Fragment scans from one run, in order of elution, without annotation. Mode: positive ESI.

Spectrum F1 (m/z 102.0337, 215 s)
55.0545;4
56.9651;100
58.0655;3
84.9596;2
85.0284;2
88.0231;5
97.0076;29

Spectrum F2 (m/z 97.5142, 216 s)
50.0153;3
55.9347;68
56.9425;4
56.9651;100
72.9371;47
87.0039;5
90.9477;26

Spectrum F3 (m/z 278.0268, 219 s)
56.9650;100
129.0364;7
231.9947;38
236.0714;34
250.0057;38

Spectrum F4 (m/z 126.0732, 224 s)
56.9651;100
71.9519;12
75.0261;3
79.0210;3
84.9597;80
93.0366;23
102.9702;27
120.9808;18

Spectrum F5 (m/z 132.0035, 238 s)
55.9347;65
56.9651;13
71.9295;25
72.9371;70
86.0964;35
88.0215;12
90.9477;53
97.0076;100
99.0034;37
122.0192;76

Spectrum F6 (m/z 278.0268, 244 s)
51.0233;8
56.9650;100
131.8742;6
226.8340;7
231.9956;40
236.0719;11
250.0053;47

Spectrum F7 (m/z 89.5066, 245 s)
55.9347;17
56.9651;100
72.9372;17

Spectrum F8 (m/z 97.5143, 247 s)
55.0544;3
55.9347;61
56.9651;100
59.0516;2
72.9371;35
81.0951;2
87.0038;3
90.9477;23

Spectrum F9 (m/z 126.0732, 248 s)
56.9651;100
71.9518;13
75.0260;3
84.9596;80
93.0366;25
102.9702;28
120.9807;14
126.0734;2

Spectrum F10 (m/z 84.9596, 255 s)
54.0524;3
56.9651;100
71.9520;14
84.9596;19

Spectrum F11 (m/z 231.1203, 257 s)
56.9650;33
59.0457;2
75.8993;3
109.8582;2
119.0005;3
231.1201;100

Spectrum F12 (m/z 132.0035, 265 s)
55.9347;48
56.9651;38
72.9372;100
86.0966;36
90.9477;58
97.0077;82
99.0033;47
108.9583;10
122.0194;60
125.9606;11

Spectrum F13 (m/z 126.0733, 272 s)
56.9651;100
71.9519;9
75.0261;3
79.0210;4
84.9596;81
93.0366;27
102.9702;27
120.9808;13
126.0734;3

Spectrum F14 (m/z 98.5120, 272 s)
55.9347;27
56.9651;100
64.9660;6
72.9371;23
76.9586;5
90.9475;6

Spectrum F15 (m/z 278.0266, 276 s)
55.8924;4
56.9651;100
73.9913;6
133.1295;5
176.9237;5
223.0955;5
231.9960;45
236.0710;25
250.0069;47
255.0108;9

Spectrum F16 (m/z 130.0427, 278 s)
53.0025;18
55.9347;42
56.9651;16
57.0701;13
60.9579;17
71.9292;14
72.9370;19
88.9524;13
97.0076;100
120.0236;11

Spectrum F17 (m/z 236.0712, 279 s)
56.9651;100
73.9914;12
74.9752;8
160.9092;7
231.9956;32
236.0723;27

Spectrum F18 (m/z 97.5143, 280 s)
55.9347;36
56.9651;100
71.9402;2
72.9371;32
87.0042;3
90.9477;13

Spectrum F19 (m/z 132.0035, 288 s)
55.9347;59
56.9651;44
72.9372;84
86.0964;32
90.9476;46
97.0076;100
99.0032;43
108.9580;11
113.9635;21
122.0192;59

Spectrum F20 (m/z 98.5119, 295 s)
55.9347;31
56.9651;100
72.9371;29
90.9475;7

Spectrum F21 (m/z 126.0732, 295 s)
56.9651;100
71.9519;11
75.0260;5
79.0210;3
84.9596;80
93.0366;36
102.9702;27
120.9808;12
126.0733;3

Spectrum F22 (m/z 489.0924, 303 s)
62.9820;6
118.9716;2
421.1055;100
422.1098;13
489.0934;16

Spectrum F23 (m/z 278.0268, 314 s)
56.9651;100
73.9914;6
132.8848;3
138.1071;3
231.9951;40
236.0724;18
250.0056;44
255.0108;6

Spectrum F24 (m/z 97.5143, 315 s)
55.9347;25
56.9651;100
72.9372;19
90.9475;9

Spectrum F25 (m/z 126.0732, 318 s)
56.9651;100
71.9520;12
75.0261;6
79.0210;5
84.9597;92
93.0367;41
102.9702;26
120.9810;11
126.0734;3

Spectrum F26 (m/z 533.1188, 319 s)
62.9819;12
91.9254;4
103.9841;4
118.9711;3
320.7963;3
356.6919;4
465.1315;100
466.1352;16
503.0675;3
533.1178;18

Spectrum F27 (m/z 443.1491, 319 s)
65.0257;4
103.0390;7
146.8938;4
236.1127;4
385.1453;19
443.1506;100

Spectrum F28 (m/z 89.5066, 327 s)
55.9347;38
56.9651;100
61.5258;3
72.5420;3
72.9371;27
73.5821;3

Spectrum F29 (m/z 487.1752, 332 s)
65.9215;4
84.9083;5
91.9213;9
91.9263;10
103.0395;6
252.3099;7
429.1690;21
453.4572;6
487.1761;100

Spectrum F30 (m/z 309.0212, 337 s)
56.9651;90
181.0170;22
184.0043;28
199.0277;100
201.0435;14
217.0383;20
262.9897;51
281.0002;63
286.0058;17
304.0158;13

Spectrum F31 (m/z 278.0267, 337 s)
56.9651;100
73.9914;5
91.9248;3
95.8920;2
187.0322;2
231.9952;42
236.0708;13
250.0057;56
251.0090;4
273.0224;4

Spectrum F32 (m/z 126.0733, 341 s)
56.9651;100
71.9519;9
75.0260;9
79.0210;5
84.9597;85
93.0366;57
95.0159;3
102.9702;23
120.9809;14
126.0733;4

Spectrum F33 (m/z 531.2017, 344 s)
59.0221;4
62.9820;3
91.9215;6
103.0389;14
257.9961;3
531.2022;100

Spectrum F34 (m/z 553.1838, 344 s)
62.9819;11
103.9845;5
118.9717;13
133.9109;2
146.9542;3
147.0029;4
202.1480;3
452.8714;3
468.9766;3
553.1851;100

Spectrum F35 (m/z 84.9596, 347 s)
53.0025;3
54.0641;3
56.9651;100
71.9518;15
84.9597;20

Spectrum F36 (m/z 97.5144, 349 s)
55.9347;24
56.9651;100
72.9370;21
90.9476;8

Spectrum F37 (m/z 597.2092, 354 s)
61.9740;3
62.9820;16
77.9689;5
91.9252;3
103.9844;5
118.9716;22
162.9975;3
207.0246;4
316.8986;3
597.2111;100

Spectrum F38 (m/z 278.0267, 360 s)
56.9651;100
73.9914;5
74.9753;6
213.9832;4
231.9950;59
236.0714;17
237.0746;4
250.0055;65
255.0108;13
273.0214;7

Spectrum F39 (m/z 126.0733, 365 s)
56.9651;100
71.9519;14
75.0262;7
79.0210;6
84.9597;87
93.0366;65
95.0159;3
102.9703;24
120.9808;12
126.0733;5

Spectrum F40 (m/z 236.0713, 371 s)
56.9651;100
73.9914;8
74.9760;5
175.8907;6
231.9957;39
236.0717;10

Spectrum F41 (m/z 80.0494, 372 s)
53.0026;15
56.9650;100
63.9980;8
80.0496;14

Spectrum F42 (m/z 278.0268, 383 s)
56.9651;100
73.9915;5
225.8970;3
231.9952;45
236.0717;15
250.0056;57
255.0107;6
261.0731;10
273.0209;5
274.2549;3

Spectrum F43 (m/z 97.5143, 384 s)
55.9347;21
56.9651;100
72.9372;15
90.9477;9

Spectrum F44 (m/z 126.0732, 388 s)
56.9651;96
71.9519;11
75.0261;14
79.0211;10
84.9596;88
93.0366;100
94.0362;5
102.9702;26
120.9812;8
126.0733;7

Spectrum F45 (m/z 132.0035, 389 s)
53.0026;5
55.9349;29
56.9651;70
72.9372;38
86.0964;21
90.9034;6
90.9474;29
97.0076;100
99.0033;38
122.0193;57

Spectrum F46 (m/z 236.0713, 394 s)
56.9651;100
73.9911;7
175.8908;6
188.8992;5
196.1683;6
221.8778;6
231.9955;42
236.0709;21

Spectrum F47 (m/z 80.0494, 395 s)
53.0026;28
55.0180;4
56.9651;100
57.0469;4
80.0495;19

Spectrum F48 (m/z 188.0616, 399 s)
51.0233;3
53.0026;6
55.9347;11
56.9651;100
57.0702;59
73.9914;12
75.8799;3
95.0488;4
147.8652;3

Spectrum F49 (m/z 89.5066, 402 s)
55.9347;28
56.9651;100
69.0086;2
72.9372;31
86.9914;3

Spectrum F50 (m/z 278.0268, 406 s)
56.9651;100
73.9912;5
74.9753;5
213.9836;5
231.9950;59
236.0716;21
250.0057;61
251.0091;5
255.0109;14
273.0219;8

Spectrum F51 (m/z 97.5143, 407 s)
55.9347;20
56.9651;100
72.9371;18
90.9476;7

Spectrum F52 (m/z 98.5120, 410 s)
55.9348;11
56.9651;100
59.9825;5
72.9373;11
93.8572;8

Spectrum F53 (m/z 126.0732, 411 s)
56.9651;100
71.9519;13
75.0261;8
79.0211;5
84.9597;77
93.0367;55
102.9702;31
120.9807;10
126.0734;4

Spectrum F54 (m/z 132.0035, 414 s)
55.9347;37
56.9651;24
72.9372;46
86.0964;29
88.0215;10
90.9478;27
97.0076;100
99.0031;42
113.9636;8
122.0192;63

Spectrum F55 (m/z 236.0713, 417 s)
55.0546;4
55.9346;5
56.9651;100
73.9914;9
213.0240;6
231.9953;33

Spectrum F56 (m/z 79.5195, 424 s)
53.0025;11
56.9651;100
63.9980;5
64.8064;2
65.7797;3
76.1711;2
77.7159;2

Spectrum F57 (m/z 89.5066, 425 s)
55.9348;32
56.9240;2
56.9651;100
57.9351;3
72.9370;33

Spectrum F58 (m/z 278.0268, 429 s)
56.9651;100
73.9913;5
74.9752;5
213.9841;4
231.9951;57
236.0715;15
237.0747;4
250.0057;60
255.0110;11
273.0223;7

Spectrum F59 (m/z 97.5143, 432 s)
55.9347;17
56.9651;100
72.9372;13
90.9477;6

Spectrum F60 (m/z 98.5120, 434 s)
55.9347;12
56.9651;100
71.0021;7
72.9372;13

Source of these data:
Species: Homo sapiens
Mass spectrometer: Q Exactive
Material: plasma
Clinical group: first episode psychosis
Project: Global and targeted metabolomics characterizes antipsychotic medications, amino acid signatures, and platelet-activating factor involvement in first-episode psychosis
